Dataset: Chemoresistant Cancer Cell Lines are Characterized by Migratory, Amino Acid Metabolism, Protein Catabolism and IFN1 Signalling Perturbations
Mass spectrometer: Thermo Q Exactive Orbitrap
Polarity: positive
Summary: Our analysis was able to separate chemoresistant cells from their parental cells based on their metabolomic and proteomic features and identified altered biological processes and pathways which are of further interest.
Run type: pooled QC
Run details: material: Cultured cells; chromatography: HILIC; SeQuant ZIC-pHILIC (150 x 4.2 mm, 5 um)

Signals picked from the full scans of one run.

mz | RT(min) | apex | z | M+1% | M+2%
277.230 | 27.63 | 8.2e5 | - | - | -
331.254 | 27.65 | 1.7e6 | - | - | -
113.071 | 27.65 | 1.5e6 | - | - | -
227.677 | 27.66 | 1.9e6 | - | - | -
340.302 | 27.68 | 1.7e6 | - | - | -
340.338 | 27.68 | 1.2e6 | - | - | -
679.604 | 27.68 | 1.1e6 | - | - | -
85.064 | 27.68 | 8.5e5 | - | - | -
416.267 | 27.68 | 8.0e5 | - | - | -
340.203 | 27.68 | 8.0e5 | - | - | -
343.306 | 27.69 | 8.6e5 | - | - | -
351.752 | 27.71 | 1.9e6 | - | - | -
462.852 | 27.71 | 1.5e6 | - | - | -
464.836 | 27.71 | 9.7e5 | - | - | -
331.756 | 27.74 | 1.0e6 | - | - | -
464.335 | 27.75 | 1.4e6 | - | - | -
351.250 | 27.77 | 4.3e6 | - | - | -
342.265 | 27.77 | 7.6e5 | - | - | -
276.728 | 27.80 | 2.3e6 | - | - | -
340.191 | 27.80 | 9.2e5 | - | - | -
340.315 | 27.81 | 1.0e6 | - | - | -
500.713 | 27.92 | 1.3e6 | - | - | -
591.644 | 27.94 | 8.4e5 | - | - | -
373.233 | 27.95 | 2.6e6 | - | - | -
502.711 | 27.97 | 2.5e6 | 1 | 13 | 96
593.642 | 27.98 | 8.1e5 | - | - | -
416.779 | 28.06 | 7.6e5 | - | - | -
506.708 | 28.07 | 1.2e6 | - | - | -
106.086 | 28.07 | 7.7e5 | - | - | -
257.150 | 28.09 | 7.9e5 | - | - | -
144.963 | 28.12 | 2.9e6 | - | - | -
146.961 | 28.12 | 1.3e6 | - | - | -
145.001 | 28.17 | 2.8e6 | - | - | -
144.967 | 28.18 | 2.7e6 | - | - | -
414.781 | 28.18 | 1.2e6 | - | - | -
372.751 | 28.20 | 8.7e5 | - | - | -
156.077 | 28.21 | 8.0e5 | - | - | -
146.932 | 28.23 | 7.8e5 | - | - | -
146.956 | 28.24 | 8.3e5 | - | - | -
215.035 | 28.29 | 3.1e6 | - | - | -
144.962 | 28.30 | 3.3e6 | - | - | -
146.960 | 28.30 | 1.4e6 | - | - | -
217.033 | 28.32 | 1.6e6 | - | - | -
95.060 | 28.32 | 8.8e5 | - | - | -
112.087 | 28.35 | 2.7e6 | - | - | -
146.999 | 28.35 | 1.8e6 | - | - | -
146.963 | 28.38 | 1.8e6 | - | - | -
305.966 | 28.39 | 9.2e5 | - | - | -
144.958 | 28.41 | 3.1e6 | - | - | -
332.122 | 28.42 | 3.6e6 | - | - | -
498.401 | 28.42 | 1.1e6 | - | - | -
303.968 | 28.42 | 1.0e6 | - | - | -
422.745 | 28.42 | 8.4e5 | - | - | -
144.964 | 28.44 | 4.5e6 | - | - | -
145.005 | 28.44 | 4.0e6 | - | - | -
146.961 | 28.44 | 2.0e6 | - | - | -
391.284 | 28.47 | 7.9e5 | - | - | -
233.939 | 28.52 | 1.1e6 | - | - | -
419.056 | 28.55 | 1.7e6 | - | - | -
291.095 | 28.56 | 1.8e6 | - | - | -
424.743 | 28.59 | 8.1e5 | - | - | -
422.744 | 28.59 | 7.7e5 | - | - | -
701.493 | 28.62 | 2.4e6 | - | - | -
146.999 | 28.65 | 4.3e6 | - | - | -
144.103 | 28.71 | 1.2e6 | - | - | -
322.867 | 28.73 | 9.1e5 | - | - | -
315.845 | 28.74 | 1.8e6 | - | - | -
210.899 | 28.74 | 1.8e6 | - | - | -
421.055 | 28.74 | 1.8e6 | - | - | -
145.869 | 28.74 | 1.2e6 | - | - | -
246.876 | 28.76 | 1.9e6 | - | - | -
131.962 | 28.78 | 2.6e6 | - | - | -
228.911 | 28.78 | 1.3e6 | - | - | -
317.843 | 28.78 | 8.4e5 | - | - | -
331.127 | 28.81 | 1.5e6 | - | - | -
153.859 | 28.81 | 9.3e5 | - | - | -
146.964 | 28.84 | 3.0e6 | - | - | -
144.956 | 28.84 | 2.4e6 | - | - | -
146.935 | 28.84 | 2.0e6 | - | - | -
702.497 | 28.85 | 1.1e6 | - | - | -
148.987 | 28.85 | 7.6e5 | - | - | -
224.914 | 28.87 | 4.4e6 | - | - | -
145.028 | 28.87 | 4.3e6 | - | - | -
144.938 | 28.87 | 4.2e6 | - | - | -
147.028 | 28.87 | 2.0e6 | - | - | -
214.090 | 28.88 | 1.0e6 | - | - | -
333.125 | 28.88 | 9.8e5 | - | - | -
424.742 | 28.88 | 8.7e5 | - | - | -
146.932 | 28.90 | 1.9e6 | - | - | -
145.030 | 28.91 | 3.8e6 | - | - | -
324.865 | 28.91 | 1.1e6 | - | - | -
104.959 | 28.96 | 1.9e6 | - | - | -
228.911 | 28.96 | 1.5e6 | - | - | -
145.015 | 28.96 | 1.3e6 | - | - | -
226.913 | 28.97 | 3.9e6 | - | - | -
289.097 | 28.97 | 2.7e6 | - | - | -
133.960 | 28.97 | 1.5e6 | - | - | -
313.847 | 28.97 | 1.4e6 | - | - | -
270.902 | 28.97 | 1.3e6 | - | - | -
146.996 | 29.00 | 5.3e6 | - | - | -
146.961 | 29.00 | 5.2e6 | - | - | -
317.843 | 29.00 | 1.2e6 | - | - | -
322.827 | 29.00 | 1.1e6 | - | - | -
145.025 | 29.02 | 3.0e6 | - | - | -
212.897 | 29.02 | 1.6e6 | - | - | -
147.001 | 29.05 | 5.2e6 | - | - | -
144.957 | 29.06 | 2.8e6 | - | - | -
333.811 | 29.06 | 2.5e6 | - | - | -
702.495 | 29.06 | 8.4e5 | - | - | -
515.265 | 29.08 | 1.9e6 | - | - | -
476.329 | 29.09 | 1.7e6 | - | - | -
268.904 | 29.09 | 1.6e6 | - | - | -
146.968 | 29.11 | 4.1e6 | - | - | -
146.957 | 29.11 | 4.0e6 | - | - | -
187.999 | 29.11 | 9.3e5 | - | - | -
145.008 | 29.13 | 4.0e6 | - | - | -
129.958 | 29.14 | 1.0e6 | - | - | -
404.778 | 29.14 | 9.9e5 | - | - | -
151.032 | 29.16 | 8.7e5 | - | - | -
144.935 | 29.17 | 4.4e6 | - | - | -
214.091 | 29.23 | 1.1e6 | - | - | -
351.251 | 29.23 | 8.2e5 | - | - | -
146.964 | 29.25 | 2.3e6 | - | - | -
147.026 | 29.25 | 1.9e6 | - | - | -
146.935 | 29.28 | 1.5e6 | - | - | -
697.540 | 29.29 | 8.5e5 | - | - | -
147.029 | 29.31 | 1.7e6 | - | - | -
144.959 | 29.32 | 5.0e6 | - | - | -
146.956 | 29.32 | 2.3e6 | - | - | -
144.104 | 29.32 | 2.1e6 | - | - | -
129.958 | 29.35 | 9.4e5 | - | - | -
351.250 | 29.38 | 8.8e5 | - | - | -
335.809 | 29.40 | 1.8e6 | - | - | -
148.987 | 29.40 | 9.5e5 | - | - | -
240.794 | 29.40 | 7.7e5 | - | - | -
506.709 | 29.43 | 9.0e5 | - | - | -
105.958 | 29.48 | 9.7e5 | - | - | -
147.000 | 29.49 | 2.6e6 | - | - | -
272.233 | 29.49 | 7.7e5 | - | - | -
146.961 | 29.55 | 3.0e6 | - | - | -
233.924 | 29.55 | 1.1e6 | - | - | -
147.003 | 29.57 | 3.3e6 | - | - | -
233.960 | 29.57 | 8.1e5 | - | - | -
331.813 | 29.58 | 1.4e6 | - | - | -
240.794 | 29.64 | 8.3e5 | - | - | -
146.082 | 29.66 | 8.6e5 | - | - | -
424.742 | 29.67 | 1.0e6 | - | - | -
144.935 | 29.70 | 2.8e6 | - | - | -
145.007 | 29.78 | 3.3e6 | - | - | -
326.823 | 29.78 | 8.7e5 | - | - | -
147.005 | 29.80 | 1.6e6 | - | - | -
145.869 | 29.80 | 1.2e6 | - | - | -
400.243 | 29.80 | 8.8e5 | - | - | -
146.964 | 29.81 | 2.3e6 | - | - | -
233.924 | 29.83 | 9.3e5 | - | - | -
145.013 | 29.89 | 1.0e6 | - | - | -
147.003 | 29.90 | 2.2e6 | - | - | -
147.025 | 29.93 | 1.2e6 | - | - | -
145.026 | 29.95 | 2.6e6 | - | - | -
144.966 | 30.05 | 3.9e6 | - | - | -
144.104 | 30.05 | 1.2e6 | - | - | -
515.266 | 30.11 | 9.1e5 | - | - | -
418.777 | 30.13 | 8.2e5 | - | - | -
146.963 | 30.16 | 2.2e6 | - | - | -
147.004 | 30.16 | 1.9e6 | - | - | -
144.960 | 30.19 | 3.8e6 | - | - | -
146.957 | 30.19 | 1.7e6 | - | - | -
144.955 | 30.21 | 1.0e6 | - | - | -
144.963 | 30.31 | 3.5e6 | - | - | -
144.960 | 30.37 | 5.3e6 | - | - | -
146.959 | 30.37 | 2.4e6 | - | - | -
146.999 | 30.43 | 2.5e6 | - | - | -
146.964 | 30.43 | 1.4e6 | - | - | -
147.029 | 30.46 | 8.8e5 | - | - | -
145.049 | 30.48 | 8.0e5 | - | - | -
420.746 | 30.49 | 8.1e5 | - | - | -
235.932 | 30.49 | 7.6e5 | - | - | -
146.935 | 30.57 | 9.0e5 | - | - | -
276.727 | 30.57 | 8.4e5 | - | - | -
145.003 | 30.59 | 5.0e6 | - | - | -
146.958 | 30.59 | 1.8e6 | - | - | -
146.963 | 30.63 | 1.6e6 | - | - | -
233.924 | 30.63 | 1.2e6 | - | - | -
326.823 | 30.71 | 7.8e5 | - | - | -
146.081 | 30.72 | 8.0e5 | - | - | -
233.939 | 30.80 | 1.1e6 | - | - | -
146.963 | 30.80 | 1.1e6 | - | - | -
144.103 | 30.80 | 1.0e6 | - | - | -
145.870 | 30.80 | 9.6e5 | - | - | -
145.047 | 30.81 | 7.8e5 | - | - | -
145.001 | 30.83 | 4.3e6 | - | - | -
144.918 | 30.83 | 8.9e5 | - | - | -
144.976 | 30.86 | 2.8e6 | - | - | -
144.935 | 30.87 | 2.0e6 | - | - | -
147.004 | 30.90 | 1.1e6 | - | - | -
144.963 | 30.95 | 3.9e6 | - | - | -
145.007 | 30.95 | 2.3e6 | - | - | -
145.044 | 30.95 | 7.8e5 | - | - | -
146.990 | 31.03 | 3.7e6 | - | - | -
144.921 | 31.03 | 7.7e5 | - | - | -
